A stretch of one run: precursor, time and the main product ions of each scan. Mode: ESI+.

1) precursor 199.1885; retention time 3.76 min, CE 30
74.0964[2]; 80.9479[2]; 82.9449[1]; 100.0758[1]; 199.1886[100]

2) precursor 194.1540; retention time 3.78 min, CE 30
98.0600[2]; 104.0703[1]; 135.0440[4]; 194.1539[100]

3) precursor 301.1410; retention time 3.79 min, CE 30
216.8116[1]; 301.1412[100]

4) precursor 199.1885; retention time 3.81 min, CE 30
74.0963[2]; 80.9478[2]; 82.9448[1]; 100.0757[1]; 199.1886[100]

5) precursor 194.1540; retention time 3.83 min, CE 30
98.0601[1]; 104.0704[1]; 135.0439[4]; 194.1538[100]

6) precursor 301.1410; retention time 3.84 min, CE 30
220.0796[1]; 301.1412[100]

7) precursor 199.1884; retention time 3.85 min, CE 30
74.0965[2]; 80.9479[1]; 100.0754[1]; 199.1886[100]

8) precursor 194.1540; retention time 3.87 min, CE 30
98.0598[1]; 135.0440[5]; 194.1539[100]

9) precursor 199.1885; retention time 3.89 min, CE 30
74.0964[2]; 80.9479[1]; 100.0756[1]; 199.1886[100]

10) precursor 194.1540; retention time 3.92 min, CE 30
98.0601[1]; 104.0706[1]; 135.0439[5]; 194.1538[100]

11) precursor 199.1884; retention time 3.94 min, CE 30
74.0964[2]; 80.9478[1]; 100.0758[1]; 199.1886[100]

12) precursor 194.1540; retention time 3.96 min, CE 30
84.0443[1]; 98.0603[2]; 135.0440[4]; 194.1538[100]

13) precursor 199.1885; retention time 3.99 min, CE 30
74.0963[2]; 80.9478[1]; 100.0758[1]; 199.1885[100]

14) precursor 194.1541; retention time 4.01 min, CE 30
98.0601[2]; 104.0704[1]; 135.0438[5]; 194.1537[100]

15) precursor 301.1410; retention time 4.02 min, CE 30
214.2179[3]; 301.1415[100]

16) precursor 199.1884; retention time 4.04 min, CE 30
74.0964[2]; 100.0754[1]; 199.1886[100]

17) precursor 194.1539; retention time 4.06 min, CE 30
98.0601[2]; 104.0708[2]; 135.0439[6]; 194.1538[100]

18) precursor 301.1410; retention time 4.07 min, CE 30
217.8421[1]; 301.1414[100]

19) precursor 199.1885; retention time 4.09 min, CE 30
74.0965[2]; 80.9478[1]; 199.1887[100]

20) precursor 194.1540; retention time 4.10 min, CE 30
98.0600[2]; 104.0702[1]; 135.0441[5]; 194.1538[100]

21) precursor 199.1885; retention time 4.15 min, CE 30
74.0963[2]; 100.0755[1]; 199.1886[100]

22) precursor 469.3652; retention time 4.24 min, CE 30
469.3656[100]

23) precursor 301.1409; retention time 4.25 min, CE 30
123.9466[1]; 301.1417[100]

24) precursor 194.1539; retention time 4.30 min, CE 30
98.0602[1]; 104.0703[1]; 135.0439[4]; 194.1538[100]

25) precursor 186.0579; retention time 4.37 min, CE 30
93.0573[1]; 106.0651[6]; 168.0475[2]; 186.0580[100]

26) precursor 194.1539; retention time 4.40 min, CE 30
98.0599[1]; 104.0703[1]; 135.0439[4]; 194.1538[100]

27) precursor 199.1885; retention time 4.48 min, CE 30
74.0964[2]; 83.0856[1]; 199.1886[100]

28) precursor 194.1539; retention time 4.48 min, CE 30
98.0602[2]; 104.0705[1]; 135.0439[4]; 194.1538[100]

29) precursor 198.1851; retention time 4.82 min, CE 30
83.0853[1]; 97.1010[1]; 198.1852[100]

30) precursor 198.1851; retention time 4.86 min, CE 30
83.0856[1]; 97.1010[1]; 198.1852[100]

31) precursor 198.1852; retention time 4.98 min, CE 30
83.0855[1]; 198.1852[100]

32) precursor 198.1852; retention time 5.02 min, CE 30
83.0854[1]; 198.1852[100]

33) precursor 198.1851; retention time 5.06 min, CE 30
83.0852[1]; 198.1852[100]

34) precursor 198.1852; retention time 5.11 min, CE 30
83.0856[1]; 97.1012[1]; 198.1853[100]

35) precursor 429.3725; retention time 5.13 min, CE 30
71.0856[9]; 149.0960[9]; 163.1117[21]; 165.0910[100]; 175.1116[6]; 177.0910[10]; 191.1067[13]; 205.1222[13]; 219.1380[8]; 429.3725[62]

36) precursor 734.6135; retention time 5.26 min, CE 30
86.0964[9]; 124.9997[5]; 184.0731[100]; 185.0764[3]; 186.0774[3]

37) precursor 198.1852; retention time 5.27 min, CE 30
83.0856[1]; 97.1011[1]; 198.1852[100]

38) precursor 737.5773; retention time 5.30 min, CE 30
86.0964[11]; 87.0997[3]; 124.9998[6]; 184.0732[100]; 185.0766[38]; 186.0776[30]; 187.0809[4]; 737.5775[12]

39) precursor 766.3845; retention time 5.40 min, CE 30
86.0966[15]; 125.0006[4]; 184.0734[100]; 185.0767[21]; 186.0780[44]; 187.0805[17]; 188.0833[5]; 304.2240[5]; 581.5427[23]; 625.5206[20]

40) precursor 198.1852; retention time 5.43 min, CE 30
83.0855[1]; 198.1852[100]

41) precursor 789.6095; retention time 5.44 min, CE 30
86.0964[11]; 87.0997[3]; 124.9998[6]; 184.0733[100]; 185.0766[35]; 186.0776[25]; 187.0810[3]; 789.6094[10]

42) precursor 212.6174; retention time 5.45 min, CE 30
86.9584[18]; 88.0759[22]; 95.0487[32]; 141.0007[100]

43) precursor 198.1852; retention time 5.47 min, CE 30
83.0854[1]; 97.1013[1]; 198.1853[100]

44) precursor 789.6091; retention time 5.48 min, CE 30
86.0964[10]; 87.0997[3]; 124.9999[5]; 184.0733[100]; 185.0768[35]; 186.0778[25]; 187.0812[3]; 789.6102[10]

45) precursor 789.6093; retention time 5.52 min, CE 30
86.0964[11]; 87.0997[3]; 124.9998[6]; 184.0733[100]; 185.0766[35]; 186.0776[25]; 187.0810[3]; 789.6093[11]

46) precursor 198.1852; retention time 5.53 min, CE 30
83.0854[1]; 97.1011[1]; 198.1853[100]

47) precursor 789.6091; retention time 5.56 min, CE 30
86.0964[10]; 87.0997[3]; 124.9997[5]; 184.0732[100]; 185.0766[34]; 186.0776[25]; 187.0809[3]; 789.6096[13]

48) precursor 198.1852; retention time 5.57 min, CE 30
83.0857[1]; 97.1010[1]; 198.1852[100]

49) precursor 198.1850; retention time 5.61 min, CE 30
83.0854[1]; 198.1852[100]

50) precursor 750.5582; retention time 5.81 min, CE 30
88.1121[100]

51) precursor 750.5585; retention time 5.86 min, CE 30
88.1121[100]

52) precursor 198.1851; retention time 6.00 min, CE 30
83.0858[1]; 97.1012[1]; 198.1852[100]

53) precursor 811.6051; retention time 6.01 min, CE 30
86.0964[9]; 124.9998[4]; 146.9816[2]; 184.0732[100]

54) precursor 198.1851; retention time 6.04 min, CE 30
83.0856[1]; 97.1010[1]; 198.1852[100]

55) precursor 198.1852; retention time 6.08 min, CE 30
83.0853[1]; 97.1010[1]; 198.1852[100]

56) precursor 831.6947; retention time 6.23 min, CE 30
86.0964[8]; 124.9998[4]; 184.0732[100]

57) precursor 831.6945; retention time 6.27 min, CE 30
86.0964[7]; 124.9997[4]; 184.0732[100]

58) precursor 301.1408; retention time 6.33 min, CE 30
218.9607[2]; 301.1418[100]

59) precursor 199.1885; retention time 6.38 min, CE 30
74.0966[2]; 199.1886[100]

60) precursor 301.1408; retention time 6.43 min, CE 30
218.9641[1]; 301.1413[100]

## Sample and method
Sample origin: Homo sapiens
MS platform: Thermo Q Exactive HF hybrid Orbitrap
Study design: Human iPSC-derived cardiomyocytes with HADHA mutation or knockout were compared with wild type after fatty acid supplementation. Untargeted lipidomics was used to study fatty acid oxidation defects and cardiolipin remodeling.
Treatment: fatty acid supplementation
Method: reversed phase C18, positive mode
Genotype: HADHA mutant
Time: 12 days
Material: iPSC-derived cardiomyocytes
Mass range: lowmz
Title: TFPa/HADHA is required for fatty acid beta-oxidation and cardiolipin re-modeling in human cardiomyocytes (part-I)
